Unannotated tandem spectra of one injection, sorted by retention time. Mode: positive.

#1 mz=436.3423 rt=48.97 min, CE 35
#Product m/z|Rel. Int.
390.9082|1.000
391.9521|0.051

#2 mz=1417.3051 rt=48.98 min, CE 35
#Product m/z|Rel. Int.
904.9445|0.327
1024.6506|0.362
1221.7843|0.731
1248.4866|1.000
1282.7942|0.404
1291.4651|0.199
1301.3141|0.486
1362.3151|0.633
1372.4454|0.807
1376.5664|0.565
1396.2031|0.484

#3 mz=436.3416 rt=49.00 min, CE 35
#Product m/z|Rel. Int.
390.9045|1.000
392.1040|0.048

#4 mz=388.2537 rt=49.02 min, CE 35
#Product m/z|Rel. Int.
371.1893|1.000
372.2438|0.147

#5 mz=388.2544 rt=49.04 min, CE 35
#Product m/z|Rel. Int.
371.1854|1.000
372.2556|0.115

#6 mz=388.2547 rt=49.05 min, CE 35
#Product m/z|Rel. Int.
371.1555|1.000
372.1512|0.124

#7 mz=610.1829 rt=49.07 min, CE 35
#Product m/z|Rel. Int.
221.0259|0.055
267.1184|0.199
268.1333|0.047
281.0508|0.082
355.0926|1.000
356.1340|0.210
370.9113|0.042

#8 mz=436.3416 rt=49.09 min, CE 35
#Product m/z|Rel. Int.
390.9294|1.000
392.0613|0.042

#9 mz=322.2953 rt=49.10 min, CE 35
#Product m/z|Rel. Int.
149.1100|0.188
190.9896|0.258
191.9828|0.141
209.0432|0.229
221.1072|0.149
237.2431|0.151
249.0879|0.288
263.0112|0.183
266.1107|0.187
275.1237|0.376
276.3381|0.439
277.0349|0.981
279.2792|0.170
280.0887|1.000
281.0531|0.851
282.0394|0.416
286.7833|0.147
297.6841|0.203
302.1851|0.158
303.0824|0.609
304.2566|0.307
305.0398|0.751

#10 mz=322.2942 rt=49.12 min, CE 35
#Product m/z|Rel. Int.
118.9971|0.115
149.0767|0.180
196.9866|0.112
217.2162|0.130
249.0314|0.341
250.2368|0.117
268.1049|0.253
269.3159|0.155
274.9347|0.635
276.1269|0.324
277.0443|1.000
278.3491|0.184
279.9705|0.780
280.9995|0.692
281.9919|0.342
287.1531|0.291
298.7595|0.157
300.0347|0.117
303.1130|0.404
304.3613|0.265
305.1866|0.364
306.0049|0.170

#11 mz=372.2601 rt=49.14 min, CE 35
#Product m/z|Rel. Int.
327.1687|1.000
328.1785|0.118

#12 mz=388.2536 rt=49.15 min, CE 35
#Product m/z|Rel. Int.
371.2292|1.000
372.1746|0.143

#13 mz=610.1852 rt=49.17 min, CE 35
#Product m/z|Rel. Int.
221.1360|0.067
266.9998|0.243
268.0952|0.056
281.0382|0.115
284.8859|0.058
355.0476|1.000
356.1343|0.288
370.9518|0.046

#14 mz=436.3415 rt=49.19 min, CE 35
#Product m/z|Rel. Int.
390.9618|1.000
391.9504|0.052

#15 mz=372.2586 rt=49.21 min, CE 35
#Product m/z|Rel. Int.
327.2008|1.000
328.1619|0.119

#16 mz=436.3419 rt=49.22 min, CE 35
#Product m/z|Rel. Int.
390.9809|1.000
392.0377|0.063

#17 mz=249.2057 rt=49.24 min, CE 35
#Product m/z|Rel. Int.
100.9859|0.055
115.0100|0.325
117.1495|0.109
173.0427|1.000
174.1243|0.085
175.0039|0.079

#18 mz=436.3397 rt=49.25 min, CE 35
#Product m/z|Rel. Int.
149.1234|0.042
390.9259|1.000
392.0548|0.046

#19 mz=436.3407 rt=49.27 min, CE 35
#Product m/z|Rel. Int.
390.9062|1.000
391.9941|0.046

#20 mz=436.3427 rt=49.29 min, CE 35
#Product m/z|Rel. Int.
390.9396|1.000
391.9293|0.049

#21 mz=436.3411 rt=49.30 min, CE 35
#Product m/z|Rel. Int.
390.4023|0.151
391.0432|1.000
392.2014|0.049

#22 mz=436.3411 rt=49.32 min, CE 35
#Product m/z|Rel. Int.
390.9730|1.000
391.9994|0.043

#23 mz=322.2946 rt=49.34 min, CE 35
#Product m/z|Rel. Int.
149.0032|0.199
156.1407|0.239
229.2668|0.102
230.9452|0.079
240.7459|0.095
249.0896|0.323
250.0296|0.096
251.0159|0.152
258.9896|0.083
263.1662|0.204
271.2601|0.150
274.9654|0.544
276.2020|0.242
277.1151|1.000
280.1511|0.329
281.0211|0.781
282.1738|0.490
283.2811|0.091
287.3016|0.244
303.2546|0.257
304.1251|0.150
305.1510|0.468

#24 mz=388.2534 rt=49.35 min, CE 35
#Product m/z|Rel. Int.
371.1766|1.000
372.2589|0.119

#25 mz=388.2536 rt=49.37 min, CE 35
#Product m/z|Rel. Int.
371.1839|1.000
372.2628|0.123

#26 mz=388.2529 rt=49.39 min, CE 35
#Product m/z|Rel. Int.
371.1964|1.000
372.1705|0.147

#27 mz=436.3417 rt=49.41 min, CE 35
#Product m/z|Rel. Int.
390.9391|1.000
391.9231|0.047

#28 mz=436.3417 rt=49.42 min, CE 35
#Product m/z|Rel. Int.
390.8978|1.000
392.0638|0.042

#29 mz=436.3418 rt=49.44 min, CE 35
#Product m/z|Rel. Int.
390.9342|1.000
391.9294|0.053

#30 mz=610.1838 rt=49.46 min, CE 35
#Product m/z|Rel. Int.
221.1828|0.054
267.0021|0.223
267.9878|0.049
281.0170|0.094
284.9115|0.046
355.0211|1.000
356.0942|0.277
371.0202|0.050

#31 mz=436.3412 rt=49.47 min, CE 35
#Product m/z|Rel. Int.
390.9417|1.000

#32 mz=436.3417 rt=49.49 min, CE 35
#Product m/z|Rel. Int.
390.9082|1.000
392.0509|0.044

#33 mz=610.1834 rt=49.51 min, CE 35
#Product m/z|Rel. Int.
221.1372|0.057
267.1049|0.236
281.0741|0.112
284.8972|0.053
355.0704|1.000
356.1642|0.223
370.9041|0.043

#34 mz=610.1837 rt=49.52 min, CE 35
#Product m/z|Rel. Int.
221.0735|0.071
267.0117|0.215
268.1048|0.049
281.0732|0.098
284.9083|0.042
355.0521|1.000
356.1268|0.274
370.9152|0.058

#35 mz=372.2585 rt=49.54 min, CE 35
#Product m/z|Rel. Int.
327.1901|1.000
328.2142|0.160

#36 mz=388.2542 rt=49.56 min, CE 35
#Product m/z|Rel. Int.
371.1562|1.000
372.2589|0.108

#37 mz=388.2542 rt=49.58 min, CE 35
#Product m/z|Rel. Int.
371.1432|1.000
372.1467|0.129

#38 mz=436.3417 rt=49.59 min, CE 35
#Product m/z|Rel. Int.
390.3555|0.098
390.9860|1.000
392.0390|0.050

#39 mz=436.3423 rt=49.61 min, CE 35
#Product m/z|Rel. Int.
390.9662|1.000

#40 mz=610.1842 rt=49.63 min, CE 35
#Product m/z|Rel. Int.
221.1734|0.043
267.0219|0.218
267.9840|0.051
281.0263|0.095
285.0432|0.053
355.0316|1.000
356.0242|0.250
370.9447|0.047

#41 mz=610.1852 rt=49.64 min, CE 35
#Product m/z|Rel. Int.
221.1055|0.057
267.0300|0.227
268.0658|0.064
281.1639|0.085
355.0433|1.000
356.0261|0.257
370.9296|0.047

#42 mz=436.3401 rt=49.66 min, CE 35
#Product m/z|Rel. Int.
390.9408|1.000
391.8897|0.054

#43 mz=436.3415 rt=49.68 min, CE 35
#Product m/z|Rel. Int.
390.9645|1.000
392.0885|0.054

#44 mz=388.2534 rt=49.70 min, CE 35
#Product m/z|Rel. Int.
371.1707|1.000
372.2697|0.132

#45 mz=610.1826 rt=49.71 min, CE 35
#Product m/z|Rel. Int.
221.0515|0.050
267.0308|0.230
268.0693|0.056
281.0735|0.111
284.9003|0.052
355.0193|1.000
356.0647|0.276
371.0268|0.049

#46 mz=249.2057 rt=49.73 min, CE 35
#Product m/z|Rel. Int.
101.1117|0.061
114.9992|0.304
117.0131|0.125
173.0321|1.000
174.1615|0.087
175.0627|0.055
230.9722|0.049

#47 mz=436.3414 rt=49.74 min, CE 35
#Product m/z|Rel. Int.
390.9746|1.000
392.0957|0.050

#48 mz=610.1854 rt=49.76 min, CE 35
#Product m/z|Rel. Int.
221.1114|0.081
266.9916|0.250
267.9565|0.064
281.0631|0.119
355.0317|1.000
356.1433|0.274
370.9651|0.056

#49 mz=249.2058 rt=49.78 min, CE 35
#Product m/z|Rel. Int.
101.0506|0.056
114.9557|0.303
117.0240|0.126
173.0576|1.000
174.1029|0.097
175.1133|0.071
231.0520|0.045

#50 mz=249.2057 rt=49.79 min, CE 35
#Product m/z|Rel. Int.
114.9926|0.336
117.0694|0.112
173.0172|1.000
174.0468|0.104
175.0225|0.059
231.1724|0.047

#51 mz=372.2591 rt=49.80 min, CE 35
#Product m/z|Rel. Int.
327.1473|1.000
328.2082|0.135

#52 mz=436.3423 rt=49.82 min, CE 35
#Product m/z|Rel. Int.
390.9499|1.000
392.0125|0.052

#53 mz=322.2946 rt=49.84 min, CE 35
#Product m/z|Rel. Int.
149.0280|0.275
156.1826|0.186
175.1700|0.100
209.1062|0.200
224.0502|0.126
226.9962|0.203
229.1216|0.120
245.2898|0.131
249.3101|0.239
262.9904|0.136
275.1548|0.292
276.0094|0.244
277.0259|0.569
277.9331|0.225
280.1474|0.436
281.0423|0.342
282.1194|0.462
287.1704|0.116
298.0412|0.130
298.8114|0.109
303.1631|0.400
304.8107|1.000

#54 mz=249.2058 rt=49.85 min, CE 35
#Product m/z|Rel. Int.
101.0706|0.056
114.9759|0.354
117.0272|0.126
173.0247|1.000
174.0771|0.109
175.0252|0.070

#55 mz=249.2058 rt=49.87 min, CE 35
#Product m/z|Rel. Int.
115.0490|0.329
173.0017|1.000
174.0275|0.099
175.0054|0.083
231.0264|0.046

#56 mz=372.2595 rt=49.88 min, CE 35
#Product m/z|Rel. Int.
327.2104|1.000
328.2118|0.141

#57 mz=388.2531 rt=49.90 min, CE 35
#Product m/z|Rel. Int.
371.2047|1.000
372.2336|0.117

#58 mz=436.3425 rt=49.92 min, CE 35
#Product m/z|Rel. Int.
390.3065|0.073
390.9792|1.000
392.1475|0.042

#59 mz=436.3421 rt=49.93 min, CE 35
#Product m/z|Rel. Int.
390.9341|1.000
392.0490|0.067

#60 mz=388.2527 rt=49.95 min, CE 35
#Product m/z|Rel. Int.
371.2224|1.000
372.2634|0.122

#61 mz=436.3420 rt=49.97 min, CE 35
#Product m/z|Rel. Int.
390.3650|0.109
390.9886|1.000
392.0482|0.050

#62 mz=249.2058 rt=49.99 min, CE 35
#Product m/z|Rel. Int.
101.0720|0.055
114.9949|0.317
117.0566|0.124
173.0075|1.000
174.1338|0.127
175.1158|0.052
230.9786|0.047

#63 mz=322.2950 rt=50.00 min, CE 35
#Product m/z|Rel. Int.
149.0866|0.404
191.0253|0.328
235.1801|0.127
237.2358|0.114
238.2663|0.193
243.2442|0.106
244.0002|0.097
249.1029|0.884
250.1072|0.146
262.8615|0.143
268.3318|0.255
275.1019|0.323
276.1480|0.233
277.1197|1.000
278.1671|0.166
280.8156|0.570
281.8561|0.283
287.2337|0.509
289.2449|0.131
300.6950|0.124
303.0826|0.489
305.1401|0.507

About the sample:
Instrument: LTQ-FT (Thermo Fisher Scientific)
Sample: blank or medium control
Dataset: Lotus japonicus flower metabolite analysis
Repository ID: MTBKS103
